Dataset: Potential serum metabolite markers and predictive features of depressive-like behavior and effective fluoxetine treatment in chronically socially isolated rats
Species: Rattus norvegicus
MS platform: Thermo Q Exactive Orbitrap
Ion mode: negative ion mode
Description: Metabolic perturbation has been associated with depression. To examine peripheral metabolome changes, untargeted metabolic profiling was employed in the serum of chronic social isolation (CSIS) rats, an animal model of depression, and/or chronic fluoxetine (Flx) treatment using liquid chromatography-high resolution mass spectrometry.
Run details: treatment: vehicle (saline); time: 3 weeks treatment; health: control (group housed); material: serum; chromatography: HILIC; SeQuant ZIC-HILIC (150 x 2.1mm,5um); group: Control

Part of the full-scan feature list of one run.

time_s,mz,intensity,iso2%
130,250.0720,3.7e5,-
130,153.0203,1.3e5,-
130,231.0875,9.1e4,-
130,173.0270,6.9e4,-
130,653.3016,5.1e4,-
130,146.9670,4.4e4,-
130,264.8299,2.1e4,-
130,320.1170,1.7e4,-
133,190.0364,3.4e5,-
133,74.0249,2.9e5,-
133,464.3013,1.5e5,-
133,158.9020,8.5e4,-
133,138.9417,7.2e4,-
133,216.9815,5.5e4,-
133,162.0240,4.3e4,-
133,309.0071,2.3e4,-
133,206.8551,1.8e4,-
133,231.9919,1.4e4,-
137,96.9610,2.0e5,-
137,287.8359,1.3e5,-
137,144.0313,1.1e5,-
137,293.0237,9.3e4,-
137,229.8609,7.7e4,-
137,248.0601,5.7e4,-
137,160.8430,5.0e4,-
137,174.0779,4.9e4,-
137,149.0253,4.7e4,-
137,333.1552,4.6e4,-
137,423.0391,4.2e4,-
137,249.0805,3.1e4,-
137,182.8750,2.7e4,-
137,114.9374,2.3e4,-
137,105.9615,1.6e4,-
137,279.1631,1.3e4,-
137,116.9358,1.3e4,-
140,171.0130,1.9e5,-
140,222.9922,1.3e5,-
140,302.9711,1.2e5,-
140,79.9566,4.2e4,-
140,99.0461,3.8e4,-
140,248.0235,3.8e4,-
140,190.0517,2.2e4,-
140,164.8370,1.6e4,-
140,230.0719,1.2e4,-
143,134.0386,9.2e4,-
143,217.0277,7.4e4,-
143,311.0340,4.4e4,-
143,279.0683,3.9e4,-
143,493.2444,2.7e4,-
143,149.0286,1.3e4,-
147,251.0595,5.1e5,-
147,217.0529,5.0e5,-
147,129.0571,5.0e5,-
147,238.9693,4.4e5,-
147,311.0230,4.4e5,-
147,349.0023,3.3e5,-
147,215.1044,2.7e5,-
147,119.0515,1.8e5,-
147,276.0180,1.7e5,-
147,202.0729,1.5e5,-
147,259.1297,9.9e4,-
147,188.9504,8.8e4,-
147,491.2286,7.3e4,-
147,216.0880,5.9e4,-
147,209.0672,4.9e4,-
147,157.0128,3.2e4,-
147,200.0572,2.3e4,-
147,261.0073,2.1e4,-
147,134.8985,1.0e4,-
150,108.0468,1.6e5,-
150,363.0757,1.3e5,-
150,249.0075,1.2e5,-
150,247.0281,1.0e5,-
150,116.0519,9.0e4,-
150,327.0113,8.4e4,-
150,190.9664,7.5e4,-
150,258.0081,5.2e4,-
150,209.0131,4.5e4,-
150,399.0849,4.1e4,-
150,330.0289,3.2e4,-
150,179.0392,2.2e4,-
150,262.0172,1.6e4,-
150,122.0260,1.6e4,-
150,345.1550,1.6e4,-
150,69.0094,1.5e4,-
153,102.0207,1.5e5,-
153,698.4488,5.8e4,-
153,98.0257,4.6e4,-
153,220.0653,2.9e4,-
153,673.4281,1.9e4,-
153,154.9972,1.8e4,-
153,148.9924,1.4e4,-
153,188.0461,1.3e4,-
153,354.1381,1.2e4,-
157,115.0049,4.2e5,-
157,134.8959,2.5e5,-
157,670.4177,2.4e5,-
157,210.0236,1.9e5,-
157,218.0132,1.7e5,-
157,229.0178,1.3e5,-
157,633.4375,1.2e5,-
157,496.2736,9.6e4,-
157,197.8086,6.9e4,-
157,105.0205,6.7e4,-
157,645.3944,6.4e4,-
157,243.9679,6.3e4,-
157,136.8928,5.4e4,-
157,356.1537,4.6e4,-
157,87.0121,3.5e4,-
157,153.0568,3.3e4,-
157,135.8959,3.1e4,-
157,140.9972,1.7e4,-
157,121.9145,1.0e4,-
157,132.9013,9.9e3,-
157,140.0113,8.3e3,-
160,605.4058,3.1e5,-
160,290.0629,2.6e5,-
160,273.0650,1.7e5,-
160,265.0409,1.6e5,-
160,345.1013,1.3e5,-
160,204.0882,1.0e5,-
160,111.0213,8.7e4,-
160,184.0624,5.1e4,-
160,125.0256,4.6e4,-
160,811.3956,3.4e4,-
160,240.9792,2.8e4,-
160,203.0204,2.0e4,-
160,152.0444,1.2e4,-
163,446.1222,4.4e5,35
163,64.3788,3.9e5,-
163,785.3794,2.6e5,-
163,203.9976,9.7e4,-
163,490.1485,8.2e4,-
163,488.1326,8.0e4,-
163,206.9774,5.6e4,-
163,309.1013,4.1e4,-
163,389.2181,2.7e4,-
167,577.3746,5.0e5,-
167,137.0367,4.0e5,-
167,165.0235,2.5e5,-
167,262.0025,2.0e5,-
167,145.0517,1.9e5,-
167,189.0583,1.9e5,-
167,436.0931,1.9e5,68
167,614.3546,1.6e5,-
167,252.0878,1.6e5,-
167,168.0675,9.6e4,-
167,124.0780,8.0e4,-
167,174.0779,7.6e4,-
167,177.0413,7.3e4,-
167,203.0568,6.8e4,-
167,64.3777,5.5e4,-
167,271.1298,5.3e4,-
167,260.0233,5.0e4,-
167,334.1328,4.7e4,-
167,798.4179,4.6e4,-
167,173.0464,3.5e4,-
167,288.0004,3.1e4,-
167,303.0179,2.9e4,-
167,306.9950,2.3e4,-
167,187.0984,2.1e4,-
170,398.1010,3.6e5,28
170,708.4336,3.4e5,-
170,243.0641,3.2e5,-
170,587.3358,2.0e5,-
170,234.0620,1.3e5,-
170,202.0728,1.1e5,-
170,245.0613,9.7e4,-
170,392.0479,6.8e4,-
170,854.4086,5.7e4,-
170,233.1033,3.6e4,-
170,209.0496,3.5e4,-
170,292.1221,2.9e4,-
170,457.0922,2.5e4,-
170,202.0517,2.2e4,-
170,401.1817,2.1e4,-
170,88.0046,1.5e4,-
174,680.4018,4.8e5,-
174,91.0043,4.5e5,-
174,163.0410,4.0e5,-
174,86.0001,4.0e5,-
174,347.1168,3.2e5,-
174,164.0130,2.6e5,-
174,178.0280,2.5e5,-
174,253.0928,2.2e5,-
174,549.3430,1.7e5,-
174,825.3737,1.7e5,-
174,529.1592,1.4e5,-
174,247.0281,1.4e5,-
174,208.0656,1.3e5,-
174,155.8752,1.3e5,-
174,129.0337,1.3e5,-
174,162.8950,9.4e4,-
174,494.2578,9.4e4,-
174,313.0324,8.2e4,-
174,166.0099,8.0e4,-
174,255.9922,7.6e4,-
174,169.0185,7.0e4,-
174,556.2989,6.6e4,-
174,149.0617,6.3e4,-
174,246.9917,6.2e4,-
174,153.0204,5.8e4,-
174,531.1572,5.3e4,-
174,244.0462,5.1e4,-
174,146.0621,5.1e4,-
174,89.0464,4.5e4,-
174,120.0466,4.1e4,-
174,196.0229,3.9e4,-
174,352.1223,3.7e4,-
174,290.8738,3.1e4,-
174,288.8768,3.1e4,-
174,231.0623,3.0e4,-
174,122.0009,2.7e4,-
174,291.9366,2.1e4,-
174,159.8703,2.1e4,-
174,199.0081,2.0e4,-
174,353.1999,1.9e4,-
174,235.0285,1.5e4,-
174,89.0428,1.5e4,-
174,121.0056,1.4e4,-
174,141.9249,1.3e4,-
177,134.0386,4.9e5,-
177,133.0307,3.4e5,-
177,593.3444,3.4e5,-
177,456.0603,2.3e5,-
177,279.0597,2.1e5,-
177,738.3170,1.6e5,-
177,227.9610,1.5e5,-
177,484.0011,1.3e5,-
177,523.3272,1.0e5,-
177,68.2531,6.9e4,-
177,426.0499,6.9e4,-
177,108.0467,6.0e4,-
177,527.2968,5.6e4,-
177,136.8642,5.5e4,-
177,191.0317,5.1e4,-
177,188.0572,5.1e4,-
177,424.0319,5.1e4,-
177,263.0912,5.0e4,-
177,500.2784,3.8e4,-
177,174.0415,3.3e4,-
177,170.0466,2.6e4,-
177,309.1739,2.1e4,-
177,268.9629,2.0e4,-
180,132.8690,2.8e5,-
180,162.0405,2.7e5,-
180,589.0626,2.5e5,-
180,128.0316,2.3e5,-
180,187.0255,1.9e5,-
180,179.0028,1.8e5,-
180,162.0570,1.7e5,-
180,134.8664,1.5e5,-
180,190.0728,1.4e5,-
180,258.0080,1.4e5,-
180,206.0501,1.2e5,-
180,237.0442,1.1e5,-
180,327.1082,1.0e5,-
180,780.3578,1.0e5,-
180,286.9800,8.3e4,-
180,218.9971,7.8e4,-
180,218.0674,5.6e4,-
180,254.0493,5.1e4,-
180,352.0130,4.5e4,-
180,163.9092,4.0e4,-
180,99.9267,3.5e4,-
180,173.0938,3.5e4,-
180,278.0992,3.4e4,-
180,364.9971,3.4e4,-
180,559.0515,3.2e4,-
180,144.0465,3.2e4,-
180,164.8918,2.8e4,-
180,305.1240,2.6e4,-
180,362.0007,2.5e4,-
180,82.0303,2.2e4,-
180,331.0858,1.9e4,-
180,127.0162,1.9e4,-
180,333.1194,1.7e4,-
180,181.0185,1.5e4,-
183,631.1034,3.3e5,-
183,173.0098,1.9e5,-
183,201.0887,1.9e5,-
183,199.0730,1.2e5,-
183,363.1660,1.0e5,-
183,136.9924,9.4e4,-
183,228.9848,8.0e4,-
183,373.1504,4.8e4,-
183,444.0902,4.1e4,-
183,111.0101,3.3e4,-
183,185.9945,2.7e4,-
183,282.0440,1.5e4,-
187,197.0131,2.0e5,-
187,100.9346,1.9e5,-
187,115.9220,1.3e5,-
187,230.0130,1.0e5,-
187,486.0169,6.1e4,-
187,147.0309,4.1e4,-
187,331.0129,2.8e4,-
187,623.4170,2.6e4,-
187,213.0135,2.3e4,-
187,270.0594,1.8e4,-
187,101.9348,1.8e4,-
190,561.0678,1.3e5,-
190,155.0127,1.1e5,-
190,239.0775,8.8e4,-
190,216.0565,8.5e4,-
190,247.0631,8.2e4,-
190,248.0776,8.0e4,-
190,119.0319,7.9e4,-
190,228.0341,7.4e4,-
190,110.9593,5.9e4,-
190,199.8058,5.4e4,-
190,160.8429,4.4e4,-
190,162.8401,4.4e4,-
190,261.0877,3.6e4,-
190,218.0562,3.4e4,-
190,335.1710,3.3e4,-
190,257.0127,1.9e4,-
190,145.9247,1.5e4,-
193,133.9929,1.7e5,-
193,491.0321,7.6e4,-
193,266.9943,6.1e4,-
193,165.0563,5.7e4,-
193,80.9656,2.5e4,-
193,282.9362,1.6e4,-
193,164.8369,1.5e4,-
193,61.2542,1.4e4,-
193,243.0156,1.3e4,-
196,206.0462,2.9e5,-
196,287.0229,9.7e4,-
196,489.0165,7.0e4,-
196,112.9729,6.6e4,-
196,324.9692,4.2e4,-
196,596.3884,1.5e4,-
200,316.7389,4.8e5,-
200,197.8086,1.6e5,-
200,247.8097,1.4e5,-
200,360.0935,1.3e5,-
200,281.0890,7.5e4,-
200,93.0101,7.0e4,-
200,121.0671,6.6e4,-
200,442.0909,5.7e4,-
200,69.0094,2.0e4,-
200,742.2940,2.0e4,-
200,110.0009,1.8e4,-
203,182.0315,4.5e4,-
206,171.0421,3.5e5,-
206,163.0410,3.3e5,-
206,73.0296,1.9e5,-
206,649.4323,5.5e4,-
209,152.0125,4.8e5,-
209,117.0207,4.8e5,-
209,112.9870,4.4e5,-
209,201.0232,4.3e5,-
209,92.0351,4.3e5,-
209,145.0517,4.2e5,-
209,498.2892,3.8e5,-
209,103.0047,3.4e5,-
209,86.0001,3.4e5,-
209,75.0089,3.4e5,-
209,323.0594,3.3e5,-
209,116.9084,3.1e5,-
209,178.0517,3.0e5,-
209,116.9299,2.4e5,-
209,151.0410,2.3e5,-
209,510.2525,2.2e5,-
209,134.0502,2.1e5,-
209,115.0050,2.1e5,-
209,117.0571,2.0e5,-
209,579.3901,1.9e5,-
209,101.0254,1.9e5,-
209,265.1473,1.9e5,-
209,71.0139,1.7e5,-
209,154.0157,1.6e5,-
209,83.0254,1.6e5,-
209,177.0775,1.6e5,-
209,72.9932,1.6e5,-
209,193.0360,1.5e5,-
209,293.1767,1.4e5,-
209,149.0465,1.4e5,-
209,108.0229,1.4e5,-
209,311.1683,1.3e5,-
209,200.0573,1.3e5,-
209,142.0519,1.3e5,-
209,343.1394,1.2e5,-
209,203.0024,1.2e5,-
209,403.1970,1.2e5,-
209,512.2684,1.2e5,-
209,412.1166,1.2e5,-
209,63.9925,1.2e5,-
209,144.9245,1.2e5,-
209,203.0569,1.1e5,-
209,179.0356,1.1e5,-
209,147.0132,1.1e5,-
209,174.0780,1.1e5,-
209,255.9924,1.1e5,-
209,187.0982,9.8e4,-
209,323.1166,9.7e4,-
209,163.0621,9.1e4,-
209,105.0205,8.9e4,-
209,159.0672,8.5e4,-
